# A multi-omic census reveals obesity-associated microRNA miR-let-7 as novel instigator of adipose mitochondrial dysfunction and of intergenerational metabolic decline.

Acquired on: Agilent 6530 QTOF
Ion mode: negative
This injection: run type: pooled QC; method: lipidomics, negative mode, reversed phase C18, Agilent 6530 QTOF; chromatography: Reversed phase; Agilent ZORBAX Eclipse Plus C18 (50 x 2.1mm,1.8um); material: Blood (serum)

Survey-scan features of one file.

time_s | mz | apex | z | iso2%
194 | 527.256 | 3.3e4 | 1 | 6
194 | 749.490 | 2.3e4 | 1 | 13
194 | 439.235 | 1.6e4 | 1 | 10
194 | 366.227 | 1.2e4 | 1 | -
194 | 379.225 | 1.1e4 | 1 | 20
194 | 417.221 | 1.1e4 | 1 | -
194 | 831.494 | 9.2e3 | 1 | 15
194 | 743.474 | 8.8e3 | 1 | 18
194 | 971.726 | 6.9e3 | 1 | 22
194 | 825.477 | 5.9e3 | 1 | 17
194 | 461.228 | 5.5e3 | 1 | 23
194 | 499.223 | 4.7e3 | 1 | -
194 | 622.380 | 4.0e3 | 1 | 26
194 | 349.234 | 3.8e3 | 1 | -
194 | 393.260 | 6.6e3 | 1 | -
194 | 907.481 | 4.0e3 | 1 | 23
195 | 377.234 | 3.6e3 | - | -
196 | 685.245 | 4.6e3 | 1 | 16
199 | 846.552 | 4.3e3 | 1 | 21
200 | 764.549 | 4.1e4 | 1 | 17
200 | 355.263 | 7.5e3 | 1 | -
202 | 591.444 | 5.5e3 | 1 | -
203 | 413.266 | 6.4e3 | 1 | -
203 | 572.433 | 5.5e3 | 1 | 16
203 | 560.433 | 4.4e4 | 1 | 11
203 | 331.262 | 3.5e4 | 1 | -
203 | 269.246 | 1.9e4 | 1 | 4
204 | 351.248 | 3.5e3 | - | -
205 | 602.444 | 2.4e4 | 1 | -
208 | 604.459 | 6.7e4 | 1 | 12
208 | 307.262 | 3.5e4 | 1 | 5
208 | 389.271 | 5.7e3 | 1 | -
208 | 225.059 | 3.7e3 | - | -
209 | 313.076 | 7.7e3 | 1 | 23
209 | 165.039 | 5.7e3 | - | -
209 | 239.057 | 5.1e3 | - | -
211 | 776.496 | 7.0e3 | 1 | 18
213 | 1370.780 | 4.0e3 | 1 | 42
214 | 574.450 | 3.1e5 | 1 | 11
214 | 656.452 | 1.0e4 | 1 | 16
214 | 295.262 | 9.1e3 | 1 | -
215 | 586.449 | 1.2e4 | 1 | 14
216 | 616.459 | 2.3e4 | 1 | -
218 | 618.475 | 7.8e4 | 1 | 13
220 | 604.459 | 1.4e4 | 1 | -
224 | 447.268 | 2.8e4 | 1 | 6
224 | 589.513 | 6.2e3 | 1 | -
224 | 611.276 | 5.1e3 | 1 | -
224 | 419.237 | 3.9e3 | 1 | -
224 | 523.255 | 3.7e3 | 1 | -
224 | 283.263 | 5.6e5 | 1 | 2
224 | 365.265 | 8.7e4 | 1 | 4
224 | 529.272 | 1.1e4 | 1 | 8
224 | 671.518 | 5.3e3 | 1 | -
224 | 441.252 | 4.1e3 | 1 | 21
225 | 451.302 | 6.4e3 | 1 | -
225 | 369.299 | 3.0e4 | 1 | 5
227 | 397.297 | 6.3e3 | 1 | -
231 | 588.465 | 2.3e5 | 1 | 11
231 | 670.468 | 7.5e3 | 1 | 17
232 | 309.278 | 8.6e4 | 1 | 4
232 | 391.281 | 1.3e4 | 1 | 5
232 | 473.286 | 3.8e3 | 1 | -
232 | 473.283 | 3.8e3 | 1 | -
233 | 630.474 | 8.0e3 | 1 | -
233 | 600.465 | 6.5e3 | - | -
235 | 521.383 | 2.5e4 | 1 | 8
235 | 603.387 | 7.4e3 | 1 | 10
236 | 632.491 | 2.4e4 | 1 | 13
236 | 59.076 | 3.6e3 | - | -
239 | 239.062 | 1.0e4 | - | -
240 | 641.408 | 1.0e4 | 1 | 13
241 | 733.548 | 7.5e3 | 1 | 14
241 | 734.548 | 3.7e3 | 1 | -
242 | 614.480 | 7.9e3 | 1 | 19
245 | 297.278 | 5.2e3 | 1 | -
245 | 915.520 | 4.6e3 | 1 | 24
245 | 833.518 | 5.8e4 | 1 | 14
246 | 764.527 | 4.0e3 | 1 | -
248 | 857.518 | 2.2e5 | 1 | -
248 | 881.518 | 1.9e4 | 1 | -
249 | 939.521 | 1.5e4 | 1 | -
249 | 59.077 | 3.7e3 | - | -
249 | 1021.524 | 4.3e3 | 1 | 25
250 | 602.480 | 7.3e4 | 1 | 13
252 | 841.568 | 4.6e3 | 1 | 22
252 | 759.564 | 3.6e4 | 1 | 14
253 | 923.584 | 3.7e3 | 1 | -
253 | 859.530 | 3.7e4 | 1 | 14
254 | 887.617 | 9.9e3 | 1 | -
254 | 143.990 | 5.5e3 | - | -
255 | 59.076 | 3.5e3 | - | -
256 | 883.534 | 1.1e5 | 1 | 15
257 | 745.501 | 9.6e3 | 1 | -
257 | 965.538 | 7.2e3 | 1 | -
258 | 747.563 | 1.4e4 | 1 | 15
259 | 465.306 | 7.1e3 | 1 | 20
259 | 1063.687 | 4.3e3 | 1 | 30
262 | 616.495 | 5.1e3 | 1 | 21
264 | 835.533 | 1.7e4 | 1 | 16
265 | 871.533 | 1.3e4 | 1 | 20
265 | 700.535 | 5.5e3 | 1 | 21
267 | 469.027 | 4.5e3 | - | -
267 | 311.294 | 1.4e4 | 1 | -
268 | 795.555 | 3.7e3 | 1 | 20
268 | 732.561 | 6.4e4 | 1 | 12
268 | 768.538 | 1.0e4 | 1 | 39
268 | 814.562 | 7.1e3 | - | -
268 | 846.554 | 6.8e3 | 1 | 20
270 | 59.076 | 3.6e3 | - | -
271 | 788.543 | 1.1e4 | 1 | 23
272 | 313.077 | 7.3e3 | 1 | 22
272 | 1426.843 | 4.5e3 | 1 | 40
272 | 446.374 | 1.6e4 | 1 | 8
273 | 445.365 | 7.4e3 | - | -
273 | 463.010 | 5.2e3 | - | -
274 | 305.021 | 1.9e4 | 1 | -
274 | 387.024 | 1.0e4 | - | -
274 | 337.309 | 1.1e4 | 1 | -
274 | 519.367 | 7.0e3 | 1 | -
275 | 812.544 | 4.2e3 | 1 | -
275 | 1007.591 | 3.5e3 | 1 | 21
275 | 761.580 | 1.3e5 | 1 | 12
275 | 925.587 | 5.8e3 | 1 | -
276 | 843.583 | 1.5e4 | 1 | 16
276 | 171.026 | 1.4e4 | 1 | -
276 | 747.519 | 1.1e4 | 1 | 13
276 | 1452.857 | 5.4e3 | 1 | 41
276 | 687.542 | 3.8e3 | 1 | -
277 | 943.551 | 6.2e3 | 1 | 23
277 | 461.361 | 4.5e3 | 1 | -
277 | 861.550 | 1.7e5 | 1 | 14
277 | 709.502 | 9.0e3 | 1 | 19
277 | 791.515 | 3.6e3 | - | -
278 | 627.498 | 1.3e5 | 1 | -
278 | 537.378 | 1.6e4 | 1 | 9
279 | 717.568 | 4.3e3 | - | -
280 | 909.549 | 4.1e4 | 1 | -
280 | 830.558 | 5.5e3 | 1 | 16
281 | 885.550 | 2.0e6 | 1 | 16
281 | 885.782 | 1.7e5 | 1 | 12
281 | 1049.554 | 7.2e3 | 1 | 27
281 | 1043.538 | 3.6e3 | 1 | 29
281 | 967.552 | 3.4e4 | 1 | -
282 | 629.511 | 3.7e4 | 1 | 12
282 | 1065.521 | 3.4e3 | - | -
282 | 752.536 | 3.4e3 | 1 | -
283 | 716.564 | 1.1e4 | - | -
283 | 828.545 | 9.1e3 | 1 | -
283 | 804.582 | 4.5e3 | - | -
284 | 750.528 | 5.5e3 | 1 | -
284 | 653.513 | 4.6e3 | 1 | -
284 | 814.558 | 3.3e4 | 1 | -
285 | 714.551 | 4.8e4 | 1 | -
285 | 915.598 | 6.3e3 | 1 | 26
286 | 896.562 | 5.6e3 | 1 | -
287 | 479.372 | 4.5e4 | 1 | 7
287 | 559.469 | 4.2e3 | 1 | -
287 | 796.552 | 3.5e3 | - | -
287 | 899.564 | 1.0e4 | 1 | -
288 | 561.376 | 8.2e3 | 1 | 14
288 | 465.307 | 4.3e3 | - | -
288 | 838.559 | 2.2e4 | 1 | -
288 | 181.069 | 4.7e3 | - | -
288 | 376.100 | 4.7e3 | - | -
288 | 397.226 | 3.9e3 | 1 | -
289 | 171.026 | 4.5e4 | 1 | -
289 | 911.564 | 2.2e4 | 1 | 20
289 | 127.000 | 1.6e4 | - | -
289 | 265.147 | 1.3e4 | 1 | -
289 | 291.198 | 1.0e4 | 1 | -
289 | 341.109 | 1.0e4 | 1 | -
289 | 201.035 | 9.1e3 | - | -
289 | 277.183 | 8.7e3 | - | -
289 | 309.173 | 8.4e3 | 1 | 51
289 | 488.377 | 6.5e3 | - | -
289 | 61.988 | 6.4e3 | - | -
289 | 401.136 | 4.7e3 | 1 | -
289 | 374.992 | 3.7e3 | - | -
289 | 253.031 | 3.6e3 | - | -
289 | 223.019 | 3.8e4 | - | -
289 | 305.022 | 3.1e4 | 1 | -
289 | 194.987 | 2.9e4 | 1 | -
289 | 299.005 | 2.3e4 | 1 | -
289 | 489.374 | 2.3e4 | 1 | 8
289 | 143.990 | 1.5e4 | - | -
289 | 381.007 | 1.2e4 | 1 | -
289 | 463.010 | 1.1e4 | 1 | -
289 | 89.023 | 7.5e3 | - | -
289 | 422.130 | 6.3e3 | 1 | -
289 | 156.995 | 6.0e3 | - | -
289 | 116.971 | 5.8e3 | - | -
289 | 353.201 | 5.6e3 | 1 | -
289 | 179.055 | 5.5e3 | - | -
289 | 340.124 | 5.3e3 | - | -
289 | 319.229 | 5.1e3 | 1 | -
289 | 143.022 | 4.7e3 | - | -
289 | 375.178 | 4.5e3 | 1 | -
289 | 337.225 | 3.9e3 | - | -
289 | 545.013 | 3.7e3 | - | -
